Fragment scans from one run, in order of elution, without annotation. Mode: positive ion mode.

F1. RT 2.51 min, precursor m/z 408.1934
408.1911 : 100, 227.0314 : 28, 264.0588 : 28, 337.1195 : 27, 314.9897 : 26, 324.0501 : 23, 374.3478 : 23, 217.2003 : 22, 377.0240 : 22, 145.0170 : 22, 371.0529 : 22, 131.0838 : 21, 305.1505 : 21, 383.2024 : 20, 384.9318 : 20, 241.0518 : 19, 339.2224 : 18, 101.0585 : 18, 304.9641 : 18, 346.1640 : 18, 250.9462 : 17, 325.1620 : 17, 299.0499 : 16, 363.1463 : 16, 123.0485 : 15, 351.1682 : 15, 205.7670 : 14, 323.1235 : 14

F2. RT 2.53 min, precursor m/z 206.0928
183.0777 : 100, 161.0649 : 62, 163.0279 : 37, 206.0945 : 16, 145.0148 : 15, 148.0548 : 13, 139.0548 : 13, 189.0461 : 10, 161.0099 : 9, 152.0634 : 9, 181.0371 : 9, 184.0742 : 7, 127.0504 : 5, 161.0409 : 5, 159.1044 : 5, 125.0878 : 5, 107.0860 : 5, 117.0381 : 4, 119.0904 : 4, 159.0509 : 4, 177.0383 : 4, 122.0416 : 4, 137.0084 : 4, 166.9768 : 4, 181.0170 : 4, 126.0456 : 4, 164.9886 : 4, 126.9818 : 4

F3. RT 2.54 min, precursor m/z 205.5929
183.0771 : 100, 161.0652 : 72, 163.0262 : 40, 150.0283 : 30, 203.8762 : 25, 185.0762 : 19, 189.0434 : 19, 148.0603 : 18, 126.0451 : 17, 145.0179 : 15, 127.0449 : 15, 139.0491 : 15, 194.0206 : 15, 184.0810 : 14, 196.0841 : 14, 145.9503 : 14, 158.1568 : 12, 110.0575 : 12, 161.9377 : 12, 181.0344 : 12, 108.0409 : 11, 156.0151 : 11, 186.9264 : 11, 107.0626 : 8

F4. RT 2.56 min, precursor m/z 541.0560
271.0319 : 100, 156.0115 : 36, 272.0359 : 14, 273.0268 : 8, 116.0285 : 2, 157.0145 : 2, 158.0036 : 2

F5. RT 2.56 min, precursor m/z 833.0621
293.0139 : 100, 563.0371 : 18, 294.0186 : 11, 295.0097 : 9, 311.0230 : 5, 565.0432 : 3, 564.0453 : 3

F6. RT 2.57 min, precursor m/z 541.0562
271.0314 : 100, 156.0115 : 41, 272.0353 : 12, 273.0299 : 11, 157.0149 : 6, 459.2804 : 2

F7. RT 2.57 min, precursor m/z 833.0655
293.0126 : 100, 563.0424 : 17, 294.0172 : 14, 295.0118 : 12, 311.0263 : 6, 564.0412 : 3, 296.0090 : 2

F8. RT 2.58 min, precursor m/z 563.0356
293.0143 : 100, 481.2572 : 29, 295.0133 : 18, 156.0123 : 12, 271.0310 : 12, 294.0177 : 11, 482.2545 : 11, 423.1437 : 9, 218.0841 : 8, 301.1442 : 8, 437.4794 : 8, 546.1454 : 7, 429.1242 : 7, 141.0940 : 7, 186.1075 : 7, 328.1333 : 7, 443.0004 : 7, 83.0440 : 6, 261.0477 : 6, 296.1194 : 6, 449.0877 : 6, 483.2144 : 6, 549.7355 : 6, 303.1038 : 6, 291.0694 : 5, 309.9709 : 5, 311.0213 : 5, 483.2516 : 5

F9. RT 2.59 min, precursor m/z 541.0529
271.0341 : 100, 156.0083 : 40, 273.0271 : 16, 272.0320 : 11, 473.5504 : 9, 522.1806 : 9, 487.1353 : 8, 177.1158 : 7, 288.9894 : 7, 539.0294 : 7, 411.1489 : 6, 116.0685 : 6, 250.9728 : 6, 477.9980 : 6, 271.1531 : 6, 505.0109 : 6, 462.9155 : 6, 507.5741 : 6, 518.7513 : 6, 524.9274 : 6, 157.0167 : 5, 177.0649 : 5, 498.7240 : 5, 133.0864 : 5, 501.1940 : 4, 507.6718 : 4, 539.2755 : 4, 320.9630 : 4

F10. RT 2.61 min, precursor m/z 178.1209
178.1222 : 100, 172.9568 : 16, 155.9721 : 14, 119.0456 : 12, 165.9768 : 9, 149.0060 : 8, 141.9755 : 6, 89.0599 : 5, 167.0239 : 4

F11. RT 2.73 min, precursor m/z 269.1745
269.1775 : 100, 180.1081 : 13, 185.0631 : 13, 251.1759 : 13, 167.0342 : 11, 128.0633 : 11, 131.0089 : 11, 205.1098 : 11, 108.0453 : 11, 141.0359 : 10, 109.0974 : 10, 139.0042 : 10, 243.9073 : 10, 265.0357 : 10, 146.0126 : 9, 156.0817 : 9, 267.0572 : 9, 210.0866 : 9, 95.0152 : 8, 141.0162 : 8, 95.0846 : 8, 206.1640 : 8, 193.1208 : 8, 140.9962 : 7, 213.0518 : 7, 138.0648 : 6, 246.9979 : 6, 93.0648 : 6

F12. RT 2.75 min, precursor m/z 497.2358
497.2340 : 100, 495.2409 : 35, 494.2599 : 2, 448.1782 : 2, 198.1275 : 1, 224.8341 : 1, 189.0407 : 1, 451.2073 : 1, 493.2099 : 1, 299.1344 : 1, 107.0956 : 1, 139.0008 : 1, 297.1409 : 1, 495.1223 : 1, 199.9977 : 1, 272.8013 : 1, 320.0585 : 1, 413.0789 : 1, 454.8792 : 1, 195.0332 : 1, 288.1495 : 1, 388.0636 : 1, 410.1956 : 1, 420.7086 : 1, 340.0743 : 1, 425.0732 : 1, 457.1817 : 1, 221.9744 : 1

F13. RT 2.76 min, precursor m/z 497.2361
495.2413 : 100, 497.2356 : 49, 437.2331 : 9, 495.1693 : 3, 438.2406 : 3

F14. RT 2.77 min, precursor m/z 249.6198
205.0918 : 100, 227.1070 : 82, 233.0692 : 73, 161.0656 : 71, 207.0580 : 55, 189.0431 : 32, 163.0287 : 30, 164.0290 : 25, 107.0850 : 23, 183.0763 : 22, 226.1552 : 19, 225.0676 : 18, 116.0760 : 15, 196.0837 : 15, 211.8863 : 14, 117.0406 : 13, 174.0709 : 13, 148.0529 : 12, 226.8562 : 12, 145.0139 : 12, 115.0728 : 12, 241.1500 : 11, 139.0527 : 11, 188.0285 : 11, 208.9088 : 11, 102.0901 : 10, 89.0542 : 9, 163.1011 : 8

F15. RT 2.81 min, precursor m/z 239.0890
239.0887 : 100, 89.0545 : 15, 79.0532 : 10, 95.0525 : 10, 115.0385 : 10, 132.0813 : 9, 229.9487 : 9, 117.0715 : 8, 84.9588 : 6, 168.9262 : 6, 196.9880 : 6, 127.0808 : 5, 237.1178 : 5

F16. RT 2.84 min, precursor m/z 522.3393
503.3058 : 100, 520.3326 : 91, 133.0853 : 39, 89.0586 : 38, 504.3101 : 22, 177.1116 : 20, 221.1384 : 6, 505.3122 : 6, 522.3356 : 5, 265.1636 : 4, 459.2757 : 4, 309.1905 : 3, 327.2023 : 3, 87.0431 : 2, 134.0886 : 2, 131.0688 : 2

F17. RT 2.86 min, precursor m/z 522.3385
503.3058 : 100, 520.3318 : 94, 89.0586 : 45, 133.0851 : 43, 504.3128 : 25, 177.1122 : 18, 221.1371 : 8, 522.3400 : 5, 505.3100 : 5, 87.0430 : 5, 265.1646 : 3, 459.2801 : 3, 353.2164 : 3, 90.0627 : 2, 415.2499 : 2, 327.1965 : 2, 175.0944 : 2

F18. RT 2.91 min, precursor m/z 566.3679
564.3599 : 100, 547.3300 : 67, 133.0852 : 40, 89.0590 : 34, 548.3324 : 15, 177.1121 : 14, 566.3650 : 5, 221.1393 : 4, 134.0889 : 4, 87.0423 : 3, 549.3395 : 3, 131.0702 : 3, 309.1924 : 2, 503.3044 : 2, 265.1696 : 2, 239.1482 : 2

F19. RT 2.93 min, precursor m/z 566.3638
564.3597 : 100, 547.3315 : 65, 133.0850 : 39, 89.0588 : 34, 548.3362 : 15, 177.1123 : 12, 566.3653 : 8, 549.3380 : 4, 221.1388 : 4, 87.0438 : 3, 309.1918 : 3, 265.1640 : 3, 134.0902 : 2

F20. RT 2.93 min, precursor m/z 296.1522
296.1520 : 100, 294.1457 : 17, 293.1275 : 11, 131.0488 : 8, 135.1182 : 8, 147.0540 : 8, 273.1279 : 7, 173.1308 : 7, 185.0326 : 6, 233.0791 : 6, 250.9355 : 5, 259.1276 : 5, 276.1792 : 5, 292.8911 : 5

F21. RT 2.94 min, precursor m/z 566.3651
564.3599 : 100, 547.3320 : 66, 89.0591 : 32, 133.0851 : 32, 548.3368 : 18, 177.1120 : 12, 566.3622 : 8, 549.3396 : 7, 221.1373 : 5, 87.0425 : 3, 265.1674 : 3, 503.3048 : 3, 134.0887 : 2

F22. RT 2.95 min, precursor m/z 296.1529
296.1506 : 100, 129.0522 : 17, 294.1556 : 15, 126.0914 : 12, 203.0772 : 8, 272.1145 : 8, 271.1232 : 7, 164.0538 : 7, 207.0589 : 7, 255.0745 : 7, 249.1441 : 6, 161.0120 : 6, 242.1478 : 6, 136.0723 : 6, 159.0390 : 6, 84.9563 : 6, 147.0427 : 6, 191.0544 : 6, 179.0662 : 5, 234.1548 : 5, 231.1296 : 5

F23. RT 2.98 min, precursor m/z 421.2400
421.2411 : 100, 419.2223 : 36, 278.1242 : 5, 401.2053 : 5, 207.0290 : 5, 133.0900 : 5, 218.1038 : 4, 384.2079 : 4, 137.0674 : 4, 209.0723 : 4, 217.0667 : 4, 303.1027 : 4, 227.0483 : 4, 241.1023 : 4, 370.8259 : 4, 273.0979 : 4, 419.1028 : 4, 311.1586 : 3, 328.1030 : 3, 346.1380 : 3, 375.1495 : 3, 265.0459 : 3, 288.2116 : 3, 402.2016 : 3, 403.0983 : 3, 210.1490 : 3, 331.1950 : 3, 139.8582 : 3

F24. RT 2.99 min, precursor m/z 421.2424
421.2383 : 100, 221.1388 : 18, 405.0163 : 11, 133.9675 : 10, 381.9191 : 10, 419.1510 : 9, 419.2355 : 9, 242.9469 : 8, 401.1108 : 8, 227.1329 : 8, 341.1025 : 8, 345.8329 : 8, 280.9745 : 7, 379.0240 : 7, 256.0883 : 6, 324.0737 : 6, 177.1106 : 6, 345.1432 : 6, 376.0201 : 6, 402.2474 : 6, 238.0233 : 5, 252.0560 : 5, 361.1864 : 5, 371.1920 : 5, 372.0367 : 5

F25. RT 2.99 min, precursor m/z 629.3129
629.3157 : 100, 627.3238 : 22, 323.1459 : 5, 213.1026 : 4, 627.2067 : 4, 140.9133 : 3, 391.1117 : 3, 313.0767 : 3, 525.2839 : 3, 197.1169 : 2, 296.9713 : 2, 423.7539 : 2, 549.9101 : 2, 251.0861 : 2, 113.0228 : 2, 253.1883 : 2, 295.0977 : 2, 583.2880 : 2, 211.1054 : 2, 515.8807 : 2, 359.0244 : 2, 399.1588 : 2, 327.1762 : 2, 560.2174 : 2, 610.9271 : 2, 186.1341 : 2, 303.1119 : 2, 329.0125 : 2

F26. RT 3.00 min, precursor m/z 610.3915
608.3835 : 100, 591.3594 : 47, 133.0856 : 32, 89.0591 : 30, 177.1118 : 13, 592.3602 : 12, 610.3900 : 6, 221.1383 : 3, 593.3622 : 3, 265.1644 : 2, 87.0428 : 2, 134.0899 : 2, 131.0670 : 2, 547.3342 : 2

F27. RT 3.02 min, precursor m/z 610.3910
608.3856 : 100, 591.3594 : 48, 133.0851 : 28, 89.0593 : 26, 592.3613 : 16, 177.1107 : 12, 610.3907 : 7, 221.1390 : 5, 265.1658 : 4, 593.3625 : 3, 87.0426 : 3, 134.0873 : 3, 547.3418 : 2

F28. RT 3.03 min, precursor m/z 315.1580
315.1560 : 100, 251.0763 : 13, 207.0560 : 12, 271.1327 : 12, 271.0935 : 11, 89.0630 : 11, 252.0914 : 11, 195.0893 : 7, 181.0342 : 7, 256.9782 : 7, 197.0861 : 6, 293.9107 : 6, 216.8977 : 6, 232.1269 : 6, 105.0328 : 6, 174.0678 : 6, 302.8373 : 6, 155.0881 : 5, 130.9805 : 5, 293.1534 : 5, 296.1109 : 5, 270.9257 : 5, 299.1997 : 5, 249.1201 : 5, 255.0935 : 5, 105.0687 : 4, 186.0329 : 4, 253.2100 : 4

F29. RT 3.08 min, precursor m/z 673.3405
673.3430 : 100, 671.3468 : 51, 347.1617 : 14, 595.3431 : 5, 159.1924 : 4, 546.6484 : 4, 427.9938 : 3, 407.2130 : 3, 614.3640 : 3, 303.1136 : 2, 305.1543 : 2, 556.0798 : 2, 565.0585 : 2, 378.9483 : 2, 381.0883 : 2, 491.9386 : 2, 651.5845 : 2, 671.7025 : 2, 537.1083 : 2, 473.0464 : 2, 621.0534 : 2, 497.0076 : 2, 615.3412 : 2, 665.1964 : 2, 219.1217 : 2, 578.2878 : 2, 602.0722 : 2, 617.1143 : 2

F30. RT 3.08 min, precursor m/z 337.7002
89.0605 : 100, 133.0835 : 65, 144.0749 : 56, 177.1170 : 53, 315.1572 : 52, 210.1141 : 46, 166.0890 : 43, 329.1891 : 41, 277.0946 : 39, 251.0764 : 38, 321.1173 : 30, 196.0879 : 23, 307.1733 : 22, 189.0449 : 22, 207.0545 : 20, 233.0660 : 20, 163.0262 : 19, 188.0997 : 19, 315.7033 : 18, 329.6904 : 18, 205.0962 : 15, 227.1058 : 15, 262.1308 : 15, 122.0644 : 13, 154.1320 : 13, 183.0788 : 13, 139.0520 : 13, 134.0748 : 12

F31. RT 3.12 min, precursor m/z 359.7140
89.0595 : 100, 133.0853 : 87, 166.0913 : 67, 188.1026 : 66, 351.2000 : 55, 207.0532 : 44, 210.1173 : 37, 177.1136 : 36, 144.0767 : 28, 240.1109 : 28, 232.1335 : 21, 277.0966 : 19, 254.1397 : 18, 251.0896 : 18, 321.1216 : 17, 309.1908 : 12, 337.1695 : 12, 163.0300 : 12, 339.0005 : 11, 293.1489 : 10, 340.7185 : 10, 196.0859 : 9, 299.1841 : 9, 134.0907 : 9, 312.3792 : 8, 244.9464 : 8

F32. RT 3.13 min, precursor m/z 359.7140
89.0596 : 100, 188.1030 : 58, 166.0903 : 53, 144.0766 : 50, 207.0526 : 43, 351.2002 : 38, 133.0869 : 38, 337.1743 : 27, 251.0831 : 23, 210.1171 : 22, 262.1209 : 15, 218.0993 : 15, 177.1109 : 13, 240.1108 : 12, 321.1206 : 12, 233.0672 : 12, 196.0826 : 10, 351.6999 : 9, 221.1399 : 9, 225.0635 : 8, 347.1318 : 8, 189.0466 : 7, 173.0872 : 7, 252.0863 : 7, 334.9803 : 7, 259.0889 : 7, 175.0932 : 6, 184.1021 : 6

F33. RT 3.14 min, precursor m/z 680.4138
133.0853 : 100, 680.4160 : 59, 89.0589 : 57, 177.1130 : 31, 87.0423 : 27, 221.1412 : 19, 265.1700 : 16, 371.2292 : 12, 353.2183 : 11, 134.0930 : 11, 397.2427 : 11, 635.3755 : 10, 529.3229 : 9, 179.1214 : 8, 178.1179 : 8, 219.1221 : 8, 175.0968 : 8, 309.1850 : 7, 441.2674 : 7, 239.1507 : 6, 485.2985 : 6, 486.2967 : 5, 132.0709 : 5, 592.3514 : 4, 591.3633 : 4, 107.0704 : 4, 415.2614 : 4, 237.1351 : 4

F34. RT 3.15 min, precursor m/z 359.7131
89.0587 : 100, 188.1026 : 44, 351.2039 : 41, 177.1131 : 35, 166.0910 : 31, 210.1169 : 29, 133.0871 : 25, 337.1678 : 21, 251.0860 : 15, 189.0404 : 14, 315.1613 : 14, 144.0767 : 14, 219.1296 : 14, 103.0376 : 13, 164.0505 : 12, 196.0874 : 12, 277.0915 : 12, 348.4270 : 12, 207.0547 : 11, 225.0672 : 11, 303.1320 : 10, 143.0819 : 10, 232.1260 : 9, 102.0620 : 9, 321.1243 : 9, 278.0927 : 9, 163.0315 : 8, 244.0399 : 8

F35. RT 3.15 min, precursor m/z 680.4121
133.0860 : 100, 89.0576 : 79, 177.1129 : 60, 680.4155 : 45, 221.1336 : 20, 175.0967 : 13, 397.2459 : 11, 353.2150 : 11, 90.0658 : 10, 433.1873 : 9, 178.1174 : 9, 580.1737 : 8, 242.8844 : 7, 635.3840 : 7, 179.1216 : 7, 265.1652 : 7, 79.0734 : 7, 87.0376 : 7, 311.2033 : 6, 485.3285 : 5, 559.1527 : 5, 170.0700 : 5, 199.1494 : 5, 213.1670 : 5, 319.1288 : 5, 351.1999 : 5, 547.3431 : 5, 643.6613 : 5

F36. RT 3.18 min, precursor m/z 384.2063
384.2045 : 100, 144.0744 : 7, 89.0582 : 5, 381.6934 : 4, 373.7134 : 3, 133.0845 : 3, 382.1964 : 3, 221.1353 : 3, 177.1075 : 2, 210.1141 : 2, 177.1265 : 2, 373.2230 : 2, 90.0625 : 2, 374.2306 : 2, 188.1011 : 2, 134.0900 : 2, 232.1337 : 2, 265.1635 : 2, 178.1172 : 1, 375.2010 : 1, 118.0374 : 1, 361.6768 : 1, 166.0900 : 1, 183.0649 : 1, 337.6764 : 1, 254.1444 : 1, 381.6501 : 1, 145.0774 : 1

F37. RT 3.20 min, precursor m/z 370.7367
89.0575 : 100, 133.0854 : 80, 177.1114 : 43, 144.0740 : 39, 199.1279 : 31, 221.1384 : 24, 102.0658 : 24, 166.0907 : 21, 155.0977 : 19, 124.0808 : 15, 362.2235 : 13, 188.1025 : 11, 131.0701 : 9, 195.1213 : 9, 134.0876 : 8, 175.0919 : 6, 168.0986 : 5, 348.0173 : 5, 210.1097 : 5, 287.1520 : 5, 239.1477 : 5, 327.1965 : 5, 229.1129 : 4, 328.7502 : 4, 369.1385 : 4, 348.0996 : 4, 146.0955 : 4, 340.1561 : 4

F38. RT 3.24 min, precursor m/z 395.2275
89.0591 : 100, 133.0857 : 87, 177.1118 : 32, 144.0778 : 31, 188.1032 : 28, 166.0896 : 25, 221.1374 : 16, 210.1161 : 9, 393.2114 : 7, 199.1216 : 7, 384.2353 : 6, 232.1340 : 6, 155.0966 : 6, 265.1710 : 6, 395.2220 : 6, 283.1764 : 6, 375.1920 : 5, 80.0541 : 5, 131.0666 : 5, 175.0950 : 5, 90.0638 : 4, 243.1533 : 4, 124.0807 : 4, 146.0791 : 4, 167.0907 : 4, 384.7346 : 3, 273.0478 : 3, 107.0678 : 3

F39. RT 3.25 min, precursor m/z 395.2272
89.0592 : 100, 133.0854 : 84, 166.0901 : 45, 177.1110 : 34, 144.0776 : 31, 210.1156 : 28, 188.1034 : 27, 221.1403 : 19, 155.0994 : 12, 395.2255 : 10, 124.0814 : 8, 102.0675 : 7, 283.1786 : 5, 243.1487 : 5, 254.1397 : 4, 146.0947 : 4, 265.1620 : 4, 331.1765 : 4, 384.2180 : 4, 384.7408 : 4, 131.0683 : 4, 168.1035 : 4, 107.0690 : 4, 175.0953 : 4, 117.0913 : 4, 232.1318 : 3, 376.2004 : 3, 393.2149 : 3

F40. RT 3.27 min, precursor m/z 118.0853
118.0864 : 100, 115.0525 : 4

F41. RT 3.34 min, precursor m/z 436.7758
133.0856 : 100, 89.0592 : 83, 177.1123 : 57, 221.1386 : 32, 166.0901 : 29, 199.1244 : 29, 144.0777 : 27, 435.2205 : 16, 210.1159 : 15, 188.1017 : 14, 155.0989 : 13, 124.0803 : 10, 243.1525 : 9, 265.1657 : 8, 428.2626 : 6, 146.0928 : 5, 283.1690 : 5, 87.0428 : 5, 254.1460 : 5, 353.2175 : 5, 195.1237 : 4, 90.0601 : 4, 414.2000 : 4, 102.0664 : 4, 80.0533 : 4, 168.1085 : 3, 436.7747 : 3, 428.7574 : 3

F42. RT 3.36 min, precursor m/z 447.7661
89.0587 : 100, 188.1051 : 83, 177.1101 : 68, 144.0775 : 66, 439.2545 : 65, 232.1279 : 63, 210.1150 : 62, 133.0869 : 53, 166.0907 : 39, 428.2638 : 27, 243.1496 : 27, 254.1426 : 27, 439.7544 : 23, 151.0653 : 17, 168.1075 : 17, 440.2702 : 16, 134.0897 : 16, 265.1612 : 16, 251.0780 : 15, 437.2515 : 14, 276.1623 : 14, 239.1552 : 14, 240.1165 : 13, 321.1178 : 13, 147.0648 : 12, 241.1357 : 11, 259.0805 : 11

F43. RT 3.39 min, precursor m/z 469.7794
89.0596 : 100, 133.0857 : 65, 461.2657 : 53, 166.0914 : 35, 188.1027 : 34, 177.1125 : 32, 144.0767 : 29, 254.1425 : 25, 210.1175 : 22, 450.2750 : 21, 461.7677 : 20, 221.1379 : 16, 232.1323 : 14, 87.0428 : 10, 276.1549 : 10, 458.7942 : 10, 298.1736 : 10, 265.1638 : 9, 131.0670 : 8, 251.0812 : 8, 439.7482 : 7, 439.2449 : 6, 277.1592 : 6, 459.7809 : 6, 175.0944 : 5, 155.0988 : 5, 195.0863 : 5

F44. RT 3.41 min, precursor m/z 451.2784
89.0588 : 100, 177.1124 : 95, 133.0851 : 71, 124.0808 : 43, 102.0666 : 26, 221.1375 : 19, 155.0962 : 18, 199.1251 : 16, 243.1532 : 15, 80.0541 : 11, 87.0411 : 9, 134.0890 : 8, 164.1034 : 8, 146.0935 : 6, 175.0973 : 6, 111.0724 : 6, 168.1084 : 6, 159.0989 : 5, 265.1619 : 4, 223.1483 : 4, 142.0861 : 4, 219.1262 : 4, 163.0796 : 4, 91.0667 : 4, 103.0580 : 3, 397.2473 : 3, 261.0957 : 3, 406.7616 : 3

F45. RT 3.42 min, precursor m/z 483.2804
133.0854 : 100, 89.0589 : 98, 221.1400 : 72, 177.1122 : 61, 166.0919 : 46, 188.1016 : 43, 210.1150 : 36, 199.1258 : 33, 144.0772 : 28, 87.0450 : 23, 254.1429 : 22, 483.2762 : 21, 131.0713 : 19, 481.2592 : 18, 232.1280 : 17, 480.8012 : 17, 134.0877 : 17, 155.0983 : 17, 243.1513 : 16, 102.0666 : 13, 265.1617 : 12, 472.7873 : 11, 178.1148 : 10, 480.2464 : 9, 351.1183 : 9, 124.0769 : 9, 268.0553 : 9, 117.0943 : 8

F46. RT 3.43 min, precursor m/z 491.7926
483.2774 : 100, 133.0852 : 95, 89.0595 : 69, 166.0898 : 63, 177.1107 : 57, 188.1040 : 37, 254.1431 : 31, 232.1296 : 30, 210.1181 : 27, 221.1365 : 25, 483.7873 : 23, 472.2874 : 23, 276.1568 : 20, 144.0790 : 20, 480.8030 : 19, 193.0507 : 14, 481.3052 : 13, 262.1248 : 12, 484.2791 : 11, 472.7980 : 10, 251.0809 : 10, 472.2259 : 10, 178.1160 : 9, 189.0497 : 8, 211.1188 : 8, 124.0794 : 8, 240.1183 : 8, 102.0659 : 8

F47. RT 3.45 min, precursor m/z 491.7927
133.0851 : 100, 89.0582 : 75, 193.0495 : 47, 483.2789 : 41, 177.1128 : 35, 232.1286 : 32, 166.0891 : 31, 210.1175 : 28, 188.1017 : 26, 475.2202 : 24, 237.0759 : 19, 276.1538 : 17, 144.0766 : 16, 254.1388 : 15, 483.7812 : 14, 439.7538 : 13, 240.1088 : 13, 87.0432 : 12, 199.1261 : 12, 480.8032 : 11, 149.0239 : 11, 207.0552 : 11, 194.0584 : 10, 481.3002 : 10, 483.7386 : 10, 490.2409 : 9, 346.1485 : 9, 211.1193 : 9

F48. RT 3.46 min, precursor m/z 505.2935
89.0584 : 100, 133.0849 : 90, 188.1026 : 47, 166.0913 : 43, 177.1112 : 42, 210.1157 : 27, 232.1293 : 16, 199.1252 : 14, 144.0774 : 13, 505.2978 : 13, 219.1267 : 12, 221.1381 : 11, 254.1432 : 9, 155.0978 : 9, 175.0961 : 9, 87.0450 : 8, 80.0540 : 8, 502.2616 : 7, 494.3028 : 7, 243.1520 : 6, 502.7680 : 6, 131.0704 : 6, 178.1122 : 5, 287.1779 : 5, 265.1636 : 5, 309.1922 : 5, 353.2279 : 5, 222.1445 : 4

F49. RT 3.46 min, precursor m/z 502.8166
89.0590 : 100, 133.0854 : 91, 177.1116 : 49, 501.2609 : 36, 188.1032 : 30, 221.1395 : 22, 210.1175 : 17, 144.0771 : 14, 243.1536 : 12, 166.0926 : 11, 239.1498 : 8, 155.0984 : 8, 199.1252 : 7, 232.1286 : 7, 254.1465 : 7, 283.1741 : 7, 494.3005 : 6, 178.1135 : 6, 284.1772 : 6, 265.1614 : 6, 87.0419 : 6, 353.2166 : 6, 107.0719 : 6, 90.0624 : 5, 243.1227 : 5, 102.0677 : 5, 117.0919 : 5, 252.1710 : 5

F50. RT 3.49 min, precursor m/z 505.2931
133.0854 : 100, 89.0587 : 91, 188.1038 : 45, 177.1128 : 43, 166.0890 : 42, 221.1374 : 35, 210.1169 : 28, 144.0771 : 20, 232.1320 : 20, 199.1261 : 19, 254.1439 : 14, 265.1673 : 10, 505.2928 : 8, 80.0536 : 8, 134.0894 : 7, 175.0963 : 7, 243.1573 : 6, 113.0590 : 5, 328.2031 : 5, 494.2949 : 5, 193.0475 : 4, 102.0689 : 4, 155.1038 : 4, 219.1220 : 4, 267.1585 : 4, 90.0615 : 4, 479.2621 : 4, 131.0717 : 4

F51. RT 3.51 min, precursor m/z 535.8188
535.8167 : 100, 133.0853 : 94, 89.0583 : 92, 527.8091 : 62, 527.3087 : 61, 177.1108 : 56, 193.0487 : 53, 210.1152 : 48, 188.1036 : 40, 221.1363 : 37, 232.1287 : 33, 525.3284 : 33, 144.0760 : 32, 524.8280 : 29, 519.2484 : 26, 166.0894 : 24, 254.1417 : 19, 237.0784 : 19, 277.0926 : 16, 243.1541 : 14, 276.1565 : 13, 528.3181 : 12, 131.0735 : 12, 483.2815 : 12, 149.0260 : 12, 134.0877 : 11, 533.8489 : 10, 199.1283 : 9

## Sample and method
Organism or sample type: Homo sapiens
Mass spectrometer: maXis
Preparation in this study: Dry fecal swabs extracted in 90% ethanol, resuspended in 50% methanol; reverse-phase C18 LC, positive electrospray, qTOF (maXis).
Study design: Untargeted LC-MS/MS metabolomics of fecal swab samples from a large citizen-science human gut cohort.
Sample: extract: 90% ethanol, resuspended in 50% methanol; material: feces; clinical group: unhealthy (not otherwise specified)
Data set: AmericanGut3K dataset
Keywords: Fecal
